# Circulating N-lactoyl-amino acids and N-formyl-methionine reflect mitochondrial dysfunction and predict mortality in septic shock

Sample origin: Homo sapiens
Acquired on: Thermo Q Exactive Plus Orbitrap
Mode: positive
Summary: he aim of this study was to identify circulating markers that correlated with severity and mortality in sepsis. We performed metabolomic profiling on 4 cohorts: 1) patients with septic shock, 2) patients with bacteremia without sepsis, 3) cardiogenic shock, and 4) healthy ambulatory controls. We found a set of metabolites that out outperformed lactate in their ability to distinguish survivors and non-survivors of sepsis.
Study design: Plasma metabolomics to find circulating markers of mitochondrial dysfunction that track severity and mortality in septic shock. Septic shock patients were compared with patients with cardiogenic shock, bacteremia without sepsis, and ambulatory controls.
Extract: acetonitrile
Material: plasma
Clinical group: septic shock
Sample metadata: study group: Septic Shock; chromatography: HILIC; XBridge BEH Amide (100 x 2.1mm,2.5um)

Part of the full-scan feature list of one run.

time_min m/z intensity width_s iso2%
5.73 78.046 8.2e5 7 -
5.73 337.036 8.1e5 3 -
5.73 636.945 8.0e5 7 -
5.73 718.948 6.9e5 6 -
5.73 282.071 6.0e5 6 -
5.73 291.127 5.9e5 7 -
5.73 137.984 4.9e5 5 -
5.73 76.039 4.9e5 7 -
5.73 328.035 4.9e5 7 -
5.75 202.006 1.4e6 5 -
5.75 187.004 1.4e6 8 -
5.75 244.006 1.4e6 5 -
5.75 307.971 1.3e6 6 -
5.75 555.986 1.2e6 5 -
5.75 391.980 1.1e6 6 -
5.75 241.998 1.0e6 6 -
5.75 134.019 9.9e5 7 -
5.75 257.143 9.9e5 5 -
5.75 694.987 9.3e5 8 -
5.75 389.973 8.6e5 5 -
5.75 473.983 8.4e5 6 -
5.75 616.978 6.3e5 7 -
5.75 637.989 6.1e5 6 -
5.75 628.958 5.9e5 9 -
5.75 90.977 5.8e5 36 -
5.75 301.990 5.6e5 5 -
5.75 301.035 5.6e5 7 -
5.75 553.980 5.4e5 5 -
5.75 776.990 5.2e5 7 -
5.75 800.952 5.1e5 8 -
5.75 588.479 4.7e5 5 -
5.75 299.983 4.3e5 6 -
5.75 776.027 4.0e5 5 -
5.75 717.985 4.0e5 5 -
5.75 927.950 1.6e5 6 -
5.77 614.028 1.4e6 5 -
5.77 612.021 1.1e6 5 -
5.77 104.987 9.8e5 7 -
5.77 696.030 9.3e5 5 -
5.77 575.977 8.5e5 9 -
5.77 546.955 8.2e5 8 -
5.77 75.444 7.4e5 5 -
5.77 694.024 6.7e5 5 -
5.77 778.033 6.6e5 5 -
5.77 635.982 6.2e5 5 -
5.77 657.979 6.0e5 8 -
5.77 576.499 5.8e5 6 -
5.77 105.004 5.7e5 22 -
5.77 535.497 5.2e5 8 -
5.77 715.237 4.9e5 5 -
5.77 698.980 4.7e5 8 -
5.77 298.025 4.5e5 7 -
5.77 710.962 4.2e5 10 -
5.77 575.494 4.2e5 7 -
5.77 439.160 4.2e5 10 -
5.77 534.494 4.1e5 5 -
5.77 763.944 4.0e5 7 -
5.77 430.103 3.9e5 11 -
5.77 629.481 3.7e5 6 -
5.77 547.477 3.6e5 5 -
5.77 780.985 2.4e5 5 -
5.79 896.002 9.2e5 14 -
5.79 534.975 7.6e5 9 -
5.79 336.986 7.0e5 21 -
5.79 172.980 6.2e5 36 -
5.79 949.485 6.1e5 8 -
5.79 802.519 5.4e5 7 -
5.79 104.985 4.9e5 15 -
5.79 937.504 3.6e5 13 -
5.79 357.157 3.1e5 13 -
5.81 691.496 1.3e6 15 -
5.81 681.017 1.1e6 16 -
5.81 720.016 1.1e6 11 -
5.81 732.498 1.0e6 14 -
5.81 908.484 7.8e5 10 -
5.81 104.980 7.7e5 6 -
5.81 937.003 6.9e5 10 -
5.81 814.500 6.3e5 16 -
5.81 268.948 6.2e5 21 -
5.81 867.482 6.1e5 16 -
5.81 843.521 4.6e5 11 -
5.81 739.982 4.5e5 7 -
5.81 268.971 4.3e5 22 -
5.81 669.960 4.2e5 13 -
5.81 792.965 4.2e5 7 -
5.81 186.966 3.9e5 21 -
5.81 679.515 3.8e5 15 -
5.81 821.985 3.2e5 10 -
5.81 505.954 3.0e5 11 -
5.81 518.015 3.0e5 15 -
5.81 747.001 2.6e5 13 -
5.83 855.001 1.3e6 11 -
5.83 785.479 8.9e5 13 -
5.83 773.500 8.6e5 15 -
5.83 418.989 8.5e5 21 -
5.83 884.022 5.3e5 8 -
5.83 186.977 3.6e5 9 -
5.83 210.017 3.0e5 6 -
5.83 600.018 2.1e5 15 -
5.85 907.983 1.5e6 9 -
